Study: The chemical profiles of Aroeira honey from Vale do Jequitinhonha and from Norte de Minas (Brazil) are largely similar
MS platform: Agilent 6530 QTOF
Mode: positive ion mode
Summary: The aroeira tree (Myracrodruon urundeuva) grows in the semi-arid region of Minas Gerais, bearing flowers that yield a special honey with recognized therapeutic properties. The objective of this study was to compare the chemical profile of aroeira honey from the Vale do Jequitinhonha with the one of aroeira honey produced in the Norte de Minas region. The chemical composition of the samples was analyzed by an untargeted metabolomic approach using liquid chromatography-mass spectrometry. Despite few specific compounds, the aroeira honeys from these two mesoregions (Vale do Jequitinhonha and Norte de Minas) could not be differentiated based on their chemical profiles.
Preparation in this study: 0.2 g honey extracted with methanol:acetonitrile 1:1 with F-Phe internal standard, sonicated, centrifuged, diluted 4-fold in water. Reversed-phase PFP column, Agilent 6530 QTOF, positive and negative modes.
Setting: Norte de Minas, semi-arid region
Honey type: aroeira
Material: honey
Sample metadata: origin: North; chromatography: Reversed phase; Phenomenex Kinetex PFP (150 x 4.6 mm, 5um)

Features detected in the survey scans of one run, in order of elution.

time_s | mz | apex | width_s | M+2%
150 | 361.580 | 1.2e3 | 3 | -
150 | 450.160 | 1.1e3 | 3 | -
150 | 180.087 | 5.2e3 | 6 | -
150 | 205.053 | 4.5e3 | 4 | -
150 | 189.055 | 4.2e3 | 5 | -
150 | 403.123 | 4.0e3 | 5 | -
150 | 541.152 | 4.0e3 | 5 | -
150 | 195.064 | 3.9e3 | 5 | -
150 | 161.060 | 3.2e3 | 5 | -
150 | 559.166 | 3.1e3 | 5 | -
150 | 246.097 | 3.0e3 | 3 | -
150 | 117.055 | 2.5e3 | 10 | -
150 | 256.083 | 2.3e3 | 4 | -
150 | 308.131 | 1.8e3 | 8 | -
150 | 111.009 | 1.6e3 | 5 | -
150 | 157.050 | 1.5e3 | 8 | -
150 | 151.075 | 1.4e3 | 5 | -
150 | 238.120 | 1.3e3 | 7 | -
150 | 198.098 | 1.3e3 | 8 | -
150 | 317.086 | 1.2e3 | 3 | -
151 | 666.245 | 3.8e3 | 8 | -
151 | 144.065 | 2.8e3 | 8 | -
151 | 369.115 | 2.7e3 | 6 | -
151 | 171.063 | 1.1e3 | 8 | -
151 | 276.108 | 3.5e3 | 5 | -
151 | 471.182 | 3.0e3 | 5 | -
151 | 175.039 | 2.0e3 | 7 | -
151 | 421.134 | 1.7e3 | 5 | -
151 | 617.169 | 1.3e3 | 4 | -
152 | 687.178 | 3.8e3 | 7 | -
152 | 365.056 | 2.2e3 | 5 | -
152 | 653.189 | 2.0e3 | 6 | -
152 | 797.233 | 1.8e3 | 6 | -
152 | 294.117 | 1.5e3 | 11 | -
152 | 1157.361 | 3.2e3 | 5 | 45
152 | 102.082 | 1.8e3 | 4 | -
152 | 349.135 | 1.6e3 | 6 | -
152 | 1481.464 | 1.4e3 | 4 | -
152 | 1325.400 | 1.1e3 | 3 | -
152 | 672.291 | 1.0e3 | 5 | -
153 | 1319.410 | 1.8e3 | 8 | 60
153 | 296.134 | 1.6e3 | 5 | -
153 | 100.076 | 1.5e3 | 4 | -
153 | 349.128 | 1.8e3 | 4 | -
153 | 242.104 | 1.3e3 | 4 | -
153 | 1001.301 | 1.2e3 | 8 | -
153 | 692.211 | 1.1e3 | 4 | -
153 | 280.136 | 1.0e3 | 4 | -
153 | 1177.355 | 1.0e3 | 3 | -
154 | 522.203 | 3.0e3 | 11 | -
154 | 686.203 | 3.0e3 | 7 | -
154 | 929.280 | 2.3e3 | 6 | -
154 | 1091.335 | 2.0e3 | 5 | -
154 | 300.117 | 1.8e3 | 8 | -
154 | 694.189 | 1.7e3 | 8 | -
154 | 1015.299 | 1.4e3 | 7 | -
154 | 678.209 | 1.4e3 | 5 | -
154 | 1172.359 | 1.4e3 | 5 | -
154 | 1253.381 | 1.3e3 | 3 | -
154 | 1262.382 | 1.2e3 | 6 | -
154 | 856.241 | 1.2e3 | 8 | -
154 | 759.232 | 1.2e3 | 6 | -
154 | 720.143 | 1.1e3 | 5 | -
154 | 840.258 | 1.1e3 | 4 | -
154 | 244.066 | 4.0e3 | 4 | -
154 | 318.129 | 3.1e3 | 6 | -
154 | 849.260 | 2.9e3 | 6 | -
154 | 1019.310 | 2.9e3 | 8 | -
154 | 767.229 | 2.8e3 | 6 | -
154 | 848.254 | 2.6e3 | 6 | -
154 | 355.110 | 2.1e3 | 3 | -
154 | 577.106 | 2.1e3 | 3 | -
154 | 289.057 | 2.1e3 | 3 | -
154 | 1010.305 | 1.9e3 | 5 | -
154 | 289.000 | 1.7e3 | 4 | -
154 | 775.212 | 1.6e3 | 6 | -
154 | 867.234 | 1.5e3 | 4 | -
154 | 338.155 | 1.5e3 | 4 | -
154 | 1108.328 | 1.3e3 | 5 | -
154 | 677.195 | 1.3e3 | 3 | -
154 | 234.990 | 1.3e3 | 4 | -
154 | 113.066 | 1.2e3 | 5 | -
154 | 320.146 | 1.2e3 | 3 | -
154 | 295.012 | 1.1e3 | 3 | -
154 | 758.224 | 1.1e3 | 4 | -
155 | 185.042 | 5.0e3 | 5 | -
155 | 938.284 | 4.6e3 | 6 | -
155 | 310.097 | 4.3e3 | 3 | -
155 | 739.160 | 3.9e3 | 4 | -
155 | 111.051 | 3.8e3 | 4 | -
155 | 622.167 | 3.3e3 | 4 | -
155 | 318.132 | 3.1e3 | 7 | -
155 | 259.040 | 2.9e3 | 3 | -
155 | 606.185 | 2.7e3 | 4 | -
155 | 1100.337 | 2.5e3 | 6 | -
155 | 109.065 | 1.9e3 | 3 | -
155 | 143.032 | 1.6e3 | 6 | -
155 | 166.056 | 1.6e3 | 8 | -
155 | 280.052 | 1.6e3 | 4 | -
155 | 202.107 | 1.5e3 | 4 | -
